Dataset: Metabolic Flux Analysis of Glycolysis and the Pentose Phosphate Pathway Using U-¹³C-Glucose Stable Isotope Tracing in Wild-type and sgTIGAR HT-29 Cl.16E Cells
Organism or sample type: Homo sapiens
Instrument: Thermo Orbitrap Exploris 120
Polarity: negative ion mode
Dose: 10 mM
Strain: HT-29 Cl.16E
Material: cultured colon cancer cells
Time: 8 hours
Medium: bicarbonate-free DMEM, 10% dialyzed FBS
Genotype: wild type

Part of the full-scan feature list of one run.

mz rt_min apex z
791.4871 0.36 5.9e5 1
457.2264 0.36 4.8e5 -
297.2799 0.36 4.3e5 -
455.1917 0.36 3.4e5 -
385.3072 0.36 2.9e5 -
667.5329 0.36 2.9e5 -
420.1453 0.36 2.5e5 -
367.2312 0.36 2.4e5 -
172.9579 0.36 1.8e5 -
658.5166 0.36 9.0e5 1
471.0621 0.36 8.6e5 -
492.0459 0.36 7.1e5 -
368.2417 0.36 6.8e5 -
641.5728 0.36 5.6e5 -
447.2704 0.36 4.2e5 -
697.4677 0.36 4.0e5 1
765.2629 0.36 3.7e5 -
481.2993 0.36 3.4e5 -
154.0635 0.36 3.0e5 -
378.1568 0.36 2.8e5 -
391.2970 0.36 2.6e5 -
239.0597 0.37 1.3e6 -
613.5411 0.37 1.3e6 1
203.0822 0.37 8.3e5 -
253.1440 0.37 7.4e5 -
167.1441 0.37 7.3e5 -
309.2800 0.37 6.9e5 -
350.1254 0.37 6.4e5 -
850.5961 0.37 6.4e5 -
853.6142 0.37 3.5e5 -
425.0563 0.37 3.4e5 -
719.2428 0.37 3.4e5 -
407.1872 0.37 3.0e5 -
427.0533 0.37 2.5e5 -
128.0354 0.37 2.2e5 -
329.2487 0.37 1.4e6 -
707.3120 0.37 1.4e6 1
585.5099 0.37 1.1e6 1
363.2516 0.37 1.0e6 1
630.4849 0.37 1.0e6 1
745.5024 0.37 1.0e6 -
223.1340 0.37 9.9e5 -
341.2697 0.37 8.7e5 -
669.4371 0.37 6.6e5 -
737.2321 0.37 5.1e5 -
309.1742 0.37 4.8e5 -
395.2438 0.37 4.7e5 -
713.3222 0.37 4.6e5 -
353.2002 0.37 4.6e5 -
381.2316 0.37 4.5e5 -
751.2475 0.37 4.1e5 -
717.4712 0.37 3.8e5 -
266.1471 0.37 3.4e5 -
75.7000 0.37 3.3e5 -
368.9764 0.37 3.0e5 -
753.2450 0.37 2.4e5 -
129.0557 0.37 1.9e5 -
70.8164 0.37 1.9e5 -
289.0870 0.38 1.3e6 -
305.2486 0.38 9.8e5 -
347.2035 0.38 6.1e5 -
693.2091 0.38 5.9e5 -
271.2867 0.38 5.9e5 -
561.4863 0.38 4.8e5 -
876.6116 0.38 4.6e5 -
869.6056 0.38 4.1e5 -
892.6063 0.38 3.4e5 -
112.9856 0.38 3.2e5 -
381.2408 0.38 3.0e5 -
467.0243 0.38 2.9e5 -
318.9798 0.38 2.9e5 -
295.2642 0.38 2.8e5 -
397.2267 0.38 2.7e5 -
849.6234 0.38 2.3e5 -
285.0536 0.38 2.0e5 -
864.5758 0.38 1.0e6 1
269.2799 0.38 8.5e5 -
685.2898 0.38 7.6e5 -
866.5915 0.38 7.0e5 1
533.4550 0.38 6.4e5 -
353.2098 0.38 6.2e5 -
267.2732 0.38 6.1e5 -
832.6322 0.38 4.9e5 -
277.2172 0.38 3.9e5 -
472.0563 0.38 3.9e5 -
419.2391 0.38 3.1e5 -
852.6121 0.38 2.9e5 -
295.2956 0.38 2.8e5 -
739.2297 0.38 2.3e5 -
301.2173 0.39 1.5e6 1
91.0302 0.39 1.4e6 -
200.0120 0.39 9.9e5 -
840.5764 0.39 9.4e5 -
691.2117 0.39 9.2e5 -
90.0097 0.39 8.2e5 -
833.6344 0.39 7.3e5 -
838.5604 0.39 7.3e5 1
827.5926 0.39 6.1e5 -
166.0509 0.39 4.1e5 -
848.5824 0.39 3.6e5 -
890.5906 0.39 3.5e5 -
606.9615 0.39 3.2e5 -
606.9496 0.39 2.9e5 -
899.5818 0.39 2.9e5 -
358.1528 0.39 2.3e5 -
249.1496 0.39 1.7e6 1
802.5973 0.39 1.5e6 1
267.2330 0.39 1.3e6 1
299.2017 0.39 1.0e6 1
847.6172 0.39 1.0e6 1
338.2394 0.39 9.9e5 -
158.0611 0.39 9.2e5 -
184.9843 0.39 7.4e5 -
799.5608 0.39 7.2e5 -
270.2520 0.39 6.2e5 -
824.5812 0.39 5.5e5 -
800.5831 0.39 5.3e5 -
748.5503 0.39 4.9e5 -
335.1106 0.39 4.6e5 -
812.5451 0.39 4.2e5 -
298.1296 0.39 4.2e5 -
837.6534 0.39 3.8e5 -
267.2643 0.39 3.6e5 -
836.5445 0.39 3.4e5 -
872.5633 0.39 3.4e5 -
822.5651 0.39 2.7e5 -
90.8427 0.39 2.6e5 -
776.5806 0.40 1.7e6 1
201.0710 0.40 9.6e5 -
774.5668 0.40 9.1e5 1
804.5769 0.40 8.1e5 1
843.5940 0.40 7.9e5 -
809.6238 0.40 5.5e5 -
868.6062 0.40 5.1e5 -
829.6187 0.40 4.8e5 -
90.7313 0.40 4.8e5 -
87.8405 0.40 4.5e5 -
321.2200 0.40 4.0e5 -
851.5998 0.40 3.5e5 -
149.0608 0.40 3.5e5 -
298.0722 0.40 3.0e5 -
807.5851 0.40 2.7e5 -
89.0244 0.40 2.6e5 -
819.6568 0.40 2.2e5 -
251.2017 0.40 2.0e5 -
793.5705 0.40 1.8e6 1
748.5281 0.40 1.5e6 1
805.6112 0.40 1.2e6 1
814.5606 0.40 1.1e6 1
830.6260 0.40 9.2e5 1
776.5442 0.40 9.1e5 -
772.5294 0.40 6.7e5 -
422.3276 0.40 6.6e5 1
340.2103 0.40 6.3e5 -
277.1446 0.40 4.6e5 -
803.5636 0.40 4.4e5 -
149.0096 0.40 4.4e5 -
152.0353 0.40 3.9e5 -
819.5507 0.40 3.9e5 -
653.2654 0.40 3.5e5 -
239.2419 0.40 3.5e5 -
779.5879 0.40 3.3e5 -
798.5848 0.40 2.7e5 -
237.2352 0.40 2.6e5 -
335.2206 0.40 2.5e5 -
734.4773 0.40 2.4e5 -
87.6166 0.40 2.3e5 -
735.5169 0.40 2.2e5 -
238.0720 0.40 2.0e5 -
356.2628 0.40 1.9e6 1
354.2471 0.40 1.7e6 1
722.5137 0.40 1.6e6 1
209.1547 0.40 1.1e6 1
357.1495 0.40 1.1e6 -
298.1564 0.40 8.0e5 -
165.0409 0.40 7.4e5 -
309.2048 0.40 7.1e5 -
774.5440 0.40 7.1e5 -
793.5364 0.40 5.3e5 1
835.6436 0.40 5.0e5 1
828.6148 0.40 4.7e5 -
834.6400 0.40 4.5e5 -
295.2278 0.40 4.3e5 -
801.5928 0.40 4.1e5 -
740.5240 0.40 3.6e5 -
773.5459 0.40 3.6e5 -
738.5075 0.40 3.3e5 -
821.6644 0.40 3.2e5 -
101.0608 0.40 3.1e5 -
201.0255 0.40 2.8e5 -
445.1867 0.40 2.6e5 -
256.2317 0.40 2.3e5 -
771.5594 0.40 2.2e5 -
213.1860 0.41 1.5e6 1
762.5077 0.41 1.1e6 1
830.5922 0.41 7.8e5 -
270.2155 0.41 4.9e5 -
239.2017 0.41 3.6e5 -
722.5336 0.41 2.9e5 -
771.5297 0.41 2.8e5 -
